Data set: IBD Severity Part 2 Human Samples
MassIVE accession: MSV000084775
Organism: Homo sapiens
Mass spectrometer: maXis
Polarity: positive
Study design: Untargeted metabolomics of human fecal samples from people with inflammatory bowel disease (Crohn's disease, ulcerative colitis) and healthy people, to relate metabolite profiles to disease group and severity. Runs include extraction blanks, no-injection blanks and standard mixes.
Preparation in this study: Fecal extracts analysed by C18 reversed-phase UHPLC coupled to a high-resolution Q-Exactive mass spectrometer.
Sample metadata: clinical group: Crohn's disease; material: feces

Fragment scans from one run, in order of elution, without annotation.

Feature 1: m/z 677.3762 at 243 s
(674.353 1000) (674.864 574) (133.085 303) (675.380 256)
(622.030 232) (437.237 206) (89.060 193) (139.036 170)
(375.087 165) (177.115 162) (613.336 162) (562.912 154)
(555.805 149) (637.882 149)

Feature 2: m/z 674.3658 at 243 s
(133.087 1000) (177.113 823) (481.260 614) (340.149 580)
(89.060 521) (582.565 487)

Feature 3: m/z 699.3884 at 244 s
(699.380 1000) (644.013 148) (696.867 118) (696.371 85)
(641.501 31) (415.720 29)

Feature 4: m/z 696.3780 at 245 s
(696.369 1000) (133.084 509) (229.154 279) (111.047 220)
(177.113 212) (678.246 182) (195.122 180) (558.821 174)
(598.760 172) (489.715 166) (371.193 164) (331.174 161)
(325.146 153)

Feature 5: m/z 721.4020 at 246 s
(721.392 1000) (718.392 138) (718.883 88) (177.110 65)
(719.384 51) (133.083 49) (710.392 38) (686.159 35)

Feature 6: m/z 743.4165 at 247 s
(740.892 1000) (740.394 788) (644.007 450) (385.212 408)
(517.270 251) (733.438 244) (80.948 227)

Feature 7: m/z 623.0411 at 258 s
(623.033 1000) (540.006 901) (477.990 360) (558.019 222)
(475.994 156) (393.972 153) (455.989 145) (541.007 125)
(413.977 114) (415.973 71) (351.961 58) (331.956 53)
(353.957 48) (329.953 45)

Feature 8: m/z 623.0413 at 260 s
(623.034 1000) (540.007 735) (477.989 334) (558.016 240)
(455.989 159) (475.993 157) (393.972 155) (413.977 115)
(415.971 114) (541.007 103) (351.962 84) (331.954 66)
(289.945 53) (353.953 48) (559.015 47) (288.935 40)
(416.957 40) (292.920 36) (291.938 35)

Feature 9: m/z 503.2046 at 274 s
(422.168 1000) (422.672 558) (503.204 211) (263.058 199)
(423.167 175) (272.070 149) (408.173 115) (303.039 107)
(431.178 107) (145.047 89) (127.040 87) (399.166 85)
(91.038 71) (341.141 70) (97.029 66) (261.017 59)
(363.060 59) (381.071 58) (453.088 57) (219.015 55)
(273.227 54) (406.444 54) (378.164 53) (423.671 53)

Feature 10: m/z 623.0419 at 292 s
(540.007 1000) (477.989 299) (558.013 283) (393.970 193)
(413.979 184) (475.992 158) (455.986 144) (541.010 134)
(415.975 130) (331.951 82) (411.982 63) (289.941 55)
(291.940 48) (457.982 44) (395.964 44) (351.963 42)
(559.023 41)

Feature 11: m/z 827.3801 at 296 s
(827.370 1000) (145.048 40) (665.753 30) (622.006 25)
(780.628 24)

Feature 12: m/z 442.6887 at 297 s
(422.169 1000) (422.671 525) (423.173 110) (272.063 103)
(279.038 89) (161.130 71) (191.043 68) (303.039 68)
(263.055 57) (231.020 53) (121.101 52) (107.088 52)
(424.669 51) (133.099 47) (302.147 46) (213.168 45)
(261.027 39) (233.052 38) (291.031 38) (401.092 37)

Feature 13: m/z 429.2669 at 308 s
(429.262 1000) (214.920 73) (344.904 59) (410.210 53)
(427.214 49) (189.099 48) (348.242 47)

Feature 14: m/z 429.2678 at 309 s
(429.262 1000) (353.250 45) (109.102 35) (335.236 28)
(409.210 25) (157.105 25) (378.355 23) (267.170 22)
(372.068 21) (348.327 20) (256.249 19) (145.106 19)

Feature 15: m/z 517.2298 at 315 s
(142.938 1000) (517.223 253) (144.934 102) (398.271 78)
(160.948 63) (456.205 60) (399.228 55) (264.953 54)

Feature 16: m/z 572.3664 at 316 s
(337.252 1000) (182.081 863) (518.326 605) (136.076 422)
(165.055 294) (319.242 237) (227.142 224) (227.179 151)
(338.255 138) (519.328 131) (183.087 125) (213.164 118)
(309.256 98) (209.133 97) (295.206 95) (225.162 92)
(177.129 88) (264.128 85) (263.181 79) (215.187 78)
(121.100 77) (231.174 76) (304.152 74) (163.148 71)
(161.137 70) (173.134 70) (493.196 70) (211.151 68)
(229.158 68) (201.161 68) (189.130 65) (199.148 64)
(243.172 63) (185.133 61) (210.131 60) (249.168 57)

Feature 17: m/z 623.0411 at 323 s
(540.007 1000) (477.989 409) (558.020 284) (475.998 172)
(393.971 171) (455.988 157) (331.954 107) (541.006 101)
(289.942 92) (413.975 89) (351.958 79) (415.974 78)
(353.958 59) (478.986 58) (457.989 55) (416.960 48)

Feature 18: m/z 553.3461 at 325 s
(493.192 1000) (413.238 679) (395.227 567) (511.204 547)
(431.251 274) (529.216 248) (396.233 190) (201.163 172)
(414.242 171) (512.207 154) (147.117 132) (517.316 108)
(432.247 105) (357.282 95) (396.302 91) (495.201 90)
(494.190 89) (516.316 88) (245.156 80) (159.117 80)
(498.301 77) (534.323 71) (515.193 69) (377.096 68)
(401.130 67) (329.003 63) (99.986 60) (329.029 58)
(404.296 58) (465.102 58) (334.172 57) (429.216 55)
(534.213 55) (385.100 54) (505.284 54) (267.212 52)

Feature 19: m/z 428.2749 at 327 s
(355.263 1000) (356.266 244) (373.273 67) (245.153 42)
(337.253 35) (357.270 31) (411.222 26) (227.179 23)
(213.162 23) (147.116 21) (227.143 19) (199.149 18)
(319.240 17) (374.276 16) (247.169 16) (261.185 13)
(259.169 13) (159.117 12) (338.252 11)

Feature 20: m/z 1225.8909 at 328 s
(817.582 1000) (818.586 500) (373.274 335) (819.591 131)
(799.572 115) (355.264 90) (374.277 76) (391.284 62)
(800.574 35) (820.591 35) (781.558 26) (356.266 23)
(782.565 21) (801.576 19) (375.283 15) (815.565 13)
(392.289 10)

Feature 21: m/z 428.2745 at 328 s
(355.263 1000) (356.266 271) (373.273 77) (245.154 37)
(357.271 35) (337.252 31) (411.221 29) (213.164 29)
(247.168 24) (319.241 21) (227.179 19) (199.146 19)
(145.102 18) (147.116 17) (215.181 17) (374.278 16)
(254.202 15) (273.183 13) (161.133 13) (209.133 13)
(255.209 12) (159.118 11) (241.199 11) (227.144 11)
(313.218 11) (377.244 11) (187.149 10) (107.084 10)
(135.117 10)

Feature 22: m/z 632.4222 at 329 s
(355.264 1000) (373.272 466) (356.266 277) (374.275 144)
(465.255 92) (431.284 87) (437.272 83) (428.269 55)
(357.272 49) (419.265 48) (428.770 48) (447.244 44)
(401.251 43) (337.256 42) (483.261 40) (427.261 35)
(410.756 29) (614.901 29) (375.283 25) (391.279 24)
(623.922 24) (427.760 22) (419.756 22) (466.258 21)
(297.127 20) (99.988 19) (615.405 19) (470.161 19)
(410.261 18) (448.227 18) (624.906 18) (429.270 18)
(455.166 15) (454.162 14) (292.092 14) (463.238 14)

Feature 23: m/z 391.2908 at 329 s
(355.264 1000) (213.166 759) (133.101 401) (159.117 360)
(105.070 346) (199.147 287) (95.085 230) (147.117 229)
(227.180 225) (107.085 221) (161.133 209) (131.085 202)
(356.269 198) (145.100 186) (185.133 183) (189.166 174)
(143.088 161) (119.085 146) (245.155 145) (215.180 137)
(201.165 129) (273.186 119) (193.121 116) (81.070 116)
(109.101 112) (261.183 111) (171.116 108) (121.102 106)
(211.147 105) (129.071 103) (229.158 100) (135.117 98)
(214.172 97) (241.204 96) (157.103 92) (259.171 92)

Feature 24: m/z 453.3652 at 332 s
(399.325 1000) (400.332 360) (381.317 308) (253.197 239)
(143.083 162) (227.179 128) (241.196 126) (199.149 125)
(159.112 118) (147.115 113) (213.164 111) (281.230 108)
(185.132 104) (163.150 103) (115.075 98) (145.104 98)
(255.211 90) (305.254 78) (201.166 75) (149.133 70)
(91.056 68) (173.129 67) (135.117 66) (226.027 66)
(175.143 65) (123.118 64) (119.086 58) (401.332 58)
(291.232 57) (307.260 52) (107.087 52) (187.146 52)
(229.165 52) (254.198 52) (111.078 50)

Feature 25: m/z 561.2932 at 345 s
(142.940 1000) (365.318 255) (343.019 187) (441.335 184)

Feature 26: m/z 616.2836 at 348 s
(395.227 1000) (413.234 826) (493.191 654) (511.208 619)
(494.195 575) (431.250 564) (539.997 449) (195.957 432)
(414.238 370) (213.970 361) (154.930 355) (292.090 319)
(177.946 286) (477.991 187) (512.209 185) (468.181 181)
(432.261 178) (558.002 178) (172.944 174) (411.215 174)
(513.202 167) (456.160 165) (438.165 161) (175.148 156)
(396.214 154) (458.172 154) (500.567 152) (561.284 134)
(136.924 130) (135.084 128)

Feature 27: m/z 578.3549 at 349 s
(413.267 1000) (560.341 658) (121.101 546) (431.259 469)
(561.345 466) (493.189 408) (395.237 266) (201.163 258)
(494.204 258) (177.947 235) (468.186 231) (193.165 223)

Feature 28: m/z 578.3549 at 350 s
(413.269 1000) (188.067 619) (561.347 370) (142.938 347)
(414.259 313) (431.251 313) (136.925 287) (560.334 283)
(493.190 279) (311.017 264) (318.370 253) (249.076 230)

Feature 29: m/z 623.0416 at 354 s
(540.006 1000) (558.016 364) (477.990 306) (475.991 164)
(455.986 159) (393.974 132) (415.973 112) (541.007 99)
(351.960 96) (413.981 82) (331.956 77) (457.983 65)
(395.972 48)

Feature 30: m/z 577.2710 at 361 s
(513.219 1000) (495.209 876) (415.253 481) (397.242 398)
(433.264 318) (496.210 284) (514.222 218) (416.254 194)
(497.213 125) (434.266 91) (451.276 90) (398.245 82)
(477.199 81) (203.180 79) (531.239 78) (515.203 70)
(349.060 56) (154.934 46) (95.086 44) (385.103 43)
(177.167 43) (272.994 42) (353.068 40) (205.195 40)
(254.986 38) (403.111 38) (363.073 36) (218.197 35)
(217.197 35) (147.116 32) (391.109 32) (206.925 31)
(397.191 30) (417.118 30) (149.132 29) (539.185 29)

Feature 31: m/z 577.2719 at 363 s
(513.222 1000) (495.209 790) (415.252 505) (397.246 252)
(433.259 252) (496.210 235) (514.223 208) (416.255 155)
(434.266 98) (398.243 87) (203.183 72) (532.231 66)
(403.113 64) (431.143 62) (497.203 62) (149.133 58)
(451.280 57) (190.958 52) (363.067 51) (531.227 48)
(413.141 46) (452.274 46) (515.222 46) (413.249 41)
(265.112 38) (399.238 36) (136.929 35) (95.084 35)
(533.241 35) (331.059 34) (385.108 34) (397.191 34)
(154.933 34) (399.112 34) (163.151 33) (280.923 33)

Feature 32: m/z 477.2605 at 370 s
(449.257 1000) (431.246 710) (450.259 255) (413.238 246)
(432.250 163) (395.226 134) (467.267 111) (468.269 69)
(414.242 47) (396.228 33) (415.286 30) (433.250 29)
(364.883 26) (431.759 26) (440.752 25) (452.256 23)
(439.289 23)

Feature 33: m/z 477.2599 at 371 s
(449.257 1000) (431.247 783) (450.260 273) (413.236 224)
(432.251 193) (467.270 192) (395.227 144) (414.240 66)
(451.260 64) (468.269 59) (357.279 33) (422.242 24)
(433.251 22) (396.227 22) (331.666 11) (275.202 11)
(360.722 10) (453.285 10) (415.252 10) (433.292 10)

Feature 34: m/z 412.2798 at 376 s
(357.278 1000) (358.282 199) (215.180 57) (247.166 56)
(395.227 56) (243.208 50) (95.087 46) (221.154 45)
(161.131 39) (149.095 38) (135.116 38) (321.260 33)
(201.163 32) (263.195 30) (261.189 28) (302.217 27)
(396.229 26) (289.219 25) (397.271 25) (67.053 24)
(119.083 24) (163.113 24) (359.285 24) (339.270 23)
(204.183 23) (241.201 23) (109.100 22) (105.070 22)
(301.216 21) (203.183 21) (252.983 21) (195.134 20)
(167.106 19) (149.132 19) (209.151 19) (217.199 19)

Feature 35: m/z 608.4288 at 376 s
(357.278 1000) (358.283 228) (449.257 104) (608.423 101)
(412.276 91) (421.278 84) (431.246 78) (412.776 77)
(467.271 48) (339.269 38) (403.270 36) (599.917 35)
(403.773 33) (359.287 31) (247.166 29) (215.178 29)
(599.413 27) (181.119 21) (321.260 20) (394.257 20)
(590.910 19) (413.281 18) (375.302 16) (451.263 16)
(135.117 15) (450.252 15) (468.276 15) (394.771 15)
(243.208 14) (605.337 14) (421.781 13) (580.222 13)
(261.186 13) (579.203 13) (200.954 12) (164.155 12)

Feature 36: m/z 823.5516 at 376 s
(823.543 1000) (627.394 213) (449.259 156) (467.272 144)
(431.252 137) (628.391 97) (437.260 96) (627.898 92)
(609.905 53) (618.401 48) (468.275 38) (450.253 37)
(339.280 36) (432.245 36) (600.881 36) (401.336 35)
(435.756 35) (413.211 30) (433.287 29) (629.387 28)
(684.997 28) (757.530 25)

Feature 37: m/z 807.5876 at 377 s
(415.282 1000) (416.284 250) (433.293 159) (357.279 59)
(434.293 48) (417.288 39) (608.926 27) (358.283 15)
(608.418 13)

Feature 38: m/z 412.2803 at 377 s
(357.279 1000) (358.282 219) (397.310 126) (195.137 87)
(243.206 81) (339.266 67) (261.185 55) (395.229 53)
(189.167 52) (229.191 52) (275.202 52) (149.133 51)
(301.219 49) (340.263 48) (321.254 47) (249.186 45)
(205.161 44) (379.253 44) (213.166 44) (107.084 43)
(283.210 43) (247.172 42) (147.113 41) (119.085 39)
(207.106 38) (215.180 38) (135.116 36)

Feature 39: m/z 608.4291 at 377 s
(357.278 1000) (358.282 362) (412.274 227) (421.278 128)
(608.426 106) (359.286 93) (403.272 85) (467.267 76)
(599.419 66) (175.145 62) (431.245 59) (413.272 57)
(339.272 57) (449.253 56) (579.218 53) (394.267 47)
(562.204 46) (564.193 42) (375.286 41) (215.182 39)
(357.234 39) (403.784 38)

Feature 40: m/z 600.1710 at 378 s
(410.130 1000) (454.119 329) (412.130 277) (266.071 224)
(411.134 209) (294.069 201) (455.127 121) (413.137 111)
(278.072 95) (143.050 87) (422.170 73) (600.169 69)
(296.059 68) (268.068 66) (133.063 57) (577.216 53)
(414.690 52) (267.074 49) (215.085 48)
